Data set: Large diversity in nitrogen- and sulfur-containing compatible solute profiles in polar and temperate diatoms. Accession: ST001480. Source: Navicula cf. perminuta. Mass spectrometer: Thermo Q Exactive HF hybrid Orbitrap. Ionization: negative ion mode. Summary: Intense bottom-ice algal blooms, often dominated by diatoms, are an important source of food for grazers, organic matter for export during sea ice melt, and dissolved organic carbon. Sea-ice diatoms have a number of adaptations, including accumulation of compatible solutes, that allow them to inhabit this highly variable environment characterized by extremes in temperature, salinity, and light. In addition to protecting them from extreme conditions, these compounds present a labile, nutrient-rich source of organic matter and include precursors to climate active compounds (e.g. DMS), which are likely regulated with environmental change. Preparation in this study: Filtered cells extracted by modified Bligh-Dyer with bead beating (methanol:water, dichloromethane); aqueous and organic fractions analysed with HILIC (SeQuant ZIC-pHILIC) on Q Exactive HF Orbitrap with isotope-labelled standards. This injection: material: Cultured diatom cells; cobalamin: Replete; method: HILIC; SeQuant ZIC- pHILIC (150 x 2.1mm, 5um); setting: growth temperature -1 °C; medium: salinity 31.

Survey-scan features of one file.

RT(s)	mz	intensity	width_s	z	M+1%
186	107.024	1.0e5	13	-	-
186	122.035	6.5e4	9	-	-
187	112.998	1.6e5	38	-	-
187	129.055	9.3e4	8	-	-
187	101.023	9.1e4	11	-	-
188	60.967	6.9e5	9	-	-
188	61.017	4.2e5	8	-	-
188	148.952	1.4e5	6	-	-
188	89.023	1.3e5	20	-	-
189	60.957	2.8e5	31	-	-
189	123.901	8.5e4	6	-	-
190	60.979	3.4e5	29	-	-
190	131.035	2.6e5	11	-	-
190	61.005	2.5e5	7	-	-
190	121.040	1.6e5	18	-	-
192	61.036	2.8e5	13	-	-
192	61.009	1.5e5	9	-	-
193	61.115	4.8e5	12	-	-
193	136.051	1.8e5	15	-	-
193	148.051	1.5e5	28	-	-
193	227.201	1.3e5	15	-	-
193	95.024	2.0e5	39	-	-
193	88.039	1.2e5	50	-	-
193	172.957	1.2e5	7	-	-
194	60.973	1.8e5	24	-	-
195	84.950	5.1e5	19	-	-
195	134.046	2.0e5	38	-	-
195	167.931	1.7e5	22	-	-
195	111.055	1.5e5	7	-	-
196	96.008	1.3e5	43	-	-
196	72.008	1.1e5	12	-	-
198	61.010	1.7e5	19	-	-
198	157.012	1.0e5	5	-	-
199	76.969	7.4e5	207	-	-
202	120.056	2.7e5	29	-	-
202	171.102	8.3e4	6	-	-
203	125.035	1.4e5	21	-	-
205	61.004	2.7e5	21	-	-
206	60.967	7.1e5	10	-	-
206	114.935	5.5e5	29	-	-
206	227.447	2.4e5	53	-	-
206	61.011	1.9e5	8	-	-
206	146.024	9.3e4	23	-	-
208	88.003	1.4e5	19	-	-
208	147.066	1.2e5	6	-	-
208	111.055	1.1e5	7	-	-
209	61.036	3.0e5	59	-	-
209	227.449	1.7e5	5	-	-
210	65.013	2.1e5	19	-	-
210	121.028	1.4e5	26	-	-
210	167.057	1.1e5	9	-	-
212	172.957	1.4e5	14	-	-
212	238.128	9.7e4	8	-	-
214	61.027	2.8e5	30	-	-
214	114.055	1.5e5	8	-	-
214	188.093	9.5e4	6	-	-
215	164.035	1.3e5	13	-	-
216	60.869	5.6e5	17	-	-
216	239.140	1.1e5	12	-	-
218	105.045	5.8e5	5	-	-
218	145.051	5.7e5	8	-	-
218	120.056	5.1e5	6	-	-
218	163.062	4.6e5	7	-	-
218	133.051	4.4e5	7	-	-
218	123.055	4.3e5	8	-	-
218	111.055	4.0e5	6	-	-
218	130.040	3.8e5	8	-	-
218	82.029	3.8e5	7	-	-
218	68.013	3.6e5	6	-	-
218	171.067	2.8e5	7	-	-
218	60.957	2.3e5	11	-	-
218	96.008	9.0e4	8	-	-
219	100.039	9.0e4	7	-	-
222	284.268	3.5e5	41	-	-
222	61.027	3.1e5	23	-	-
222	126.904	2.2e5	16	-	-
223	61.115	5.3e5	26	-	-
225	182.012	1.7e5	25	-	-
225	137.940	1.6e5	80	-	-
225	211.952	1.3e5	29	-	-
226	114.935	5.9e5	24	-	-
226	134.894	1.1e5	14	-	-
227	273.076	2.2e5	20	-	-
228	231.943	2.2e5	25	-	-
228	62.984	7.0e5	19	-	-
228	61.978	3.4e5	10	-	-
228	115.920	2.7e5	17	-	-
228	61.961	1.7e5	15	-	-
229	250.892	3.1e5	22	-	-
229	325.185	1.9e5	65	-	-
229	121.028	1.3e5	20	-	-
231	124.983	1.3e5	11	-	-
231	72.992	1.2e5	13	-	-
232	96.008	1.1e5	10	-	-
233	61.978	2.8e5	23	-	-
234	62.991	2.3e5	21	-	-
234	100.039	1.4e5	8	-	-
235	316.921	1.5e5	18	-	-
236	76.969	7.4e5	20	-	-
236	61.005	2.8e5	24	-	-
236	61.998	2.3e5	22	-	-
236	194.076	1.5e5	15	-	-
236	146.024	7.5e4	8	-	-
237	86.024	3.5e5	39	-	-
237	124.051	2.2e5	10	-	-
237	114.019	1.6e5	4	-	-
238	168.059	3.8e5	19	-	-
238	134.035	3.6e5	7	-	-
238	123.055	3.4e5	6	-	-
238	120.056	3.4e5	8	-	-
238	214.080	2.4e5	31	-	-
238	118.040	2.0e5	5	-	-
238	99.019	1.6e5	7	-	-
239	60.947	3.8e5	30	-	-
239	71.013	2.8e5	67	-	-
239	213.074	2.4e5	18	-	-
239	101.023	1.0e5	6	-	-
240	199.170	2.2e5	10	-	-
241	165.019	1.1e5	20	-	-
241	96.008	1.1e5	7	-	-
241	194.905	1.1e5	11	-	-
242	163.062	4.3e5	12	-	-
244	145.051	7.3e5	6	-	-
244	123.055	4.6e5	7	-	-
244	105.045	4.4e5	6	-	-
244	148.051	4.4e5	6	-	-
244	111.055	4.2e5	8	-	-
244	121.051	4.1e5	5	-	-
244	131.035	3.9e5	6	-	-
244	150.066	3.8e5	5	-	-
244	133.051	3.7e5	10	-	-
244	110.035	3.2e5	7	-	-
244	171.067	3.1e5	13	-	-
244	65.997	3.0e5	6	-	-
244	138.066	2.9e5	6	-	-
244	147.067	2.9e5	6	-	-
244	159.067	2.9e5	9	-	-
244	61.027	2.8e5	20	-	-
244	186.078	2.8e5	6	-	-
244	157.051	2.6e5	6	-	-
244	189.077	1.2e5	9	-	-
245	68.013	3.8e5	12	-	-
246	73.028	4.1e5	34	-	-
246	96.056	1.8e5	15	-	-
249	114.935	5.4e5	9	-	-
249	164.035	1.3e5	14	-	-
252	60.869	5.1e5	18	-	-
252	180.090	3.1e5	12	-	-
252	101.060	1.7e5	62	-	-
252	84.008	1.6e5	22	-	-
252	117.018	9.9e4	6	-	-
253	61.017	4.7e5	13	-	-
253	129.055	9.0e4	7	-	-
253	133.051	7.2e5	6	-	-
253	118.040	7.1e5	6	-	-
253	123.055	6.9e5	5	-	-
253	110.035	6.6e5	6	-	-
253	81.045	5.9e5	6	-	-
253	148.051	5.6e5	8	-	-
253	171.067	5.1e5	6	-	-
253	111.055	4.9e5	8	-	-
253	99.019	2.8e5	4	-	-
253	135.097	1.9e5	26	-	-
253	88.003	1.3e5	21	-	-
253	167.057	1.0e5	11	-	-
254	178.080	3.2e5	18	-	-
254	111.019	1.8e5	21	-	-
254	206.163	1.2e5	19	-	-
255	227.448	1.8e5	32	-	-
255	96.008	1.2e5	8	-	-
255	239.140	8.4e4	8	-	-
257	180.094	5.5e5	37	-	-
257	114.935	5.2e5	7	-	-
257	61.027	2.8e5	13	-	-
257	60.973	1.6e5	15	-	-
257	235.954	1.3e5	11	-	-
258	114.019	1.7e5	20	-	-
259	213.074	2.3e5	14	-	-
259	60.957	2.3e5	13	-	-
260	95.979	3.5e5	73	-	-
261	105.045	3.7e5	8	-	-
261	96.976	3.2e5	28	-	-
261	100.039	1.1e5	13	-	-
262	61.010	1.7e5	13	-	-
263	164.035	1.5e5	24	-	-
264	131.035	1.9e5	7	-	-
264	150.066	1.9e5	13	-	-
264	100.984	1.7e5	20	-	-
264	186.078	1.6e5	10	-	-
264	167.057	1.0e5	6	-	-
264	88.039	8.0e4	6	-	-
265	91.029	5.3e5	7	-	-
266	277.145	9.6e4	9	-	-
266	214.080	2.1e5	23	-	-
266	206.163	1.3e5	8	-	-
266	80.916	1.3e5	13	-	-
267	114.935	5.7e5	7	-	-
267	96.008	1.1e5	16	-	-
268	61.027	2.6e5	22	-	-
268	283.637	7.8e4	11	-	-
